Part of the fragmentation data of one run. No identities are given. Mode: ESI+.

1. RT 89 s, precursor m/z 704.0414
strong (>30%): 644.0119
medium (5-30%): 643.9364 645.0081
weak (<5%): 204.9806 346.9318 380.7608 399.9302 435.8580 448.0788 506.5761 506.9471 547.9557 569.9404 587.8434 622.0081 643.7175 645.9955 647.0507 665.9752 681.0345 686.9792

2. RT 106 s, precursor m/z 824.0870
strong (>30%): 203.0548 644.0054
medium (5-30%): 201.0543 411.0130 489.0173 546.8324 622.0233 640.9480 644.9846 645.0352 647.9978 697.8307 711.0305 716.8312 792.9185 795.5846
weak (<5%): 356.8609 464.9218 571.7654 684.8503 705.9763

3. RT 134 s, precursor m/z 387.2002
strong (>30%): 114.0000 208.0422
medium (5-30%): 94.0638 115.0044 120.0766 134.0369 172.0777 184.0423 194.9866 195.0912 196.9884 207.0761 271.0934 284.0353 290.1359 298.9640 306.9452 311.0928 327.0755 329.1962 329.6688 378.1954 382.9883

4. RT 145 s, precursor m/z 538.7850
strong (>30%): 538.7855
medium (5-30%): 90.9749 126.0539 168.0993 220.1038 225.0536 231.0540 237.1097 263.1427 276.9762 315.0658 319.0883 324.0268 328.9904 341.0886 342.0847 350.8905 354.9075 357.0227 361.1122 364.2010 406.1803 412.9514 415.9169 429.1464 444.1150 494.1676 501.1953 514.5031
weak (<5%): 468.8146 536.1562

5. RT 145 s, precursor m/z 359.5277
strong (>30%): 86.0594 120.0816 210.1245 254.1609 305.1631 322.1957
medium (5-30%): 112.0851 157.0877 157.1163 170.1098 171.0758 175.1190 176.1289 184.0348 184.1121 185.0918 209.0184 210.0130 210.1721 211.1119 218.1356 254.1161 272.1588 280.1632 311.1526 323.1888 329.6696 334.9758

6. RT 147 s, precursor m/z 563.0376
strong (>30%): 293.0150
medium (5-30%): 191.9279 294.0185 295.0087 311.0213
weak (<5%): 158.0047 187.1080 225.0552 239.0902 292.9424 322.9865 388.2334 389.0160 392.1982 443.9201 465.5178 480.0059 482.9848 484.8985 507.2660 518.9493 519.0062 549.2604 561.2716

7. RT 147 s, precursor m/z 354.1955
strong (>30%): 120.0817 175.1185 210.1239 321.6750 322.1861
medium (5-30%): 121.0796 126.0538 129.1118 148.9922 157.0981 159.1100 167.1065 168.1267 176.1141 189.1167 193.1579 197.0828 212.1367 213.1370 217.1346 222.1434 254.1589 262.1433 263.1601 274.1612 278.1652 280.1663 288.1805 293.0153 305.1739 313.1988 323.1996 345.0216 348.1884

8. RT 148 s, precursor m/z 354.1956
strong (>30%): 120.0788 210.1236 322.1856 348.1863
medium (5-30%): 113.0685 120.0522 121.0835 130.0941 157.0868 157.1111 162.1131 165.0996 175.1202 175.1896 217.1321 237.1371 244.1467 245.1275 252.1339 254.1617 255.1614 265.1609 288.1842 292.1634 295.0096 295.1576 304.1685 305.1643 321.6769 323.1992 332.1662 347.6984 348.8706 349.1861

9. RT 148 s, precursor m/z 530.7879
strong (>30%): 530.7904
medium (5-30%): 156.0493 157.1055 168.0676 185.1680 225.1012 271.0299 293.0099 356.2104 356.9894 366.0767 386.1962 405.0347 408.2558 434.9938 489.2554 504.9044 513.1973
weak (<5%): 175.1194 272.0417 315.0009 335.8325 370.2281 371.1660 412.8694 416.9033 439.2169 465.0045 493.8464 499.9001 523.7759 524.9729 528.3475

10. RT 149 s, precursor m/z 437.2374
strong (>30%): 437.2353
medium (5-30%): 136.0839 188.9875 247.0849 277.1747 295.1730 309.9015 314.9926 361.9284 388.1432 391.0143 394.2634
weak (<5%): 405.1509

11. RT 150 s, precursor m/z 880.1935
strong (>30%): 144.0639 201.1262 274.0931 292.1048
medium (5-30%): 126.0292 167.0325 171.1426 173.1295 179.0320 179.0532 196.0611 197.0429 204.0884 214.0746 275.0990 304.1307 366.1418 429.2500 433.7358 440.2235 574.8572 592.8032 607.6650 607.9902 621.0487 632.9545 647.0206 700.8591 703.3895 763.3907 766.1512 767.4161 806.6757 850.1108 875.8132

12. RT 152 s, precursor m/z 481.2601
strong (>30%): 481.2652
medium (5-30%): 176.0201 271.1407 307.0065 369.2012 415.4701 419.0073 424.9989 443.9101
weak (<5%): 131.0580 226.9220 278.0578 333.0237 364.8219 394.8855 397.9985 418.8429 426.9477

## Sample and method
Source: Homo sapiens
MS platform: maXis
Preparation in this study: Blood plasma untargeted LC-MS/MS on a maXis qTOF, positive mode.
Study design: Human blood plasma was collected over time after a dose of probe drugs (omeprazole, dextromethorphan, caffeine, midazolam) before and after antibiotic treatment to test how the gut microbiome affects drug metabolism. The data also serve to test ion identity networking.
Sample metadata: material: blood plasma; time: 060 min after dosing; treatment: probe drugs (omeprazole, dextromethorphan, caffeine, midazolam); clinical group: after antibiotics; method: LC-MS/MS positive mode maXis
Data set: INN - Drug Metabolism Blood
Tags: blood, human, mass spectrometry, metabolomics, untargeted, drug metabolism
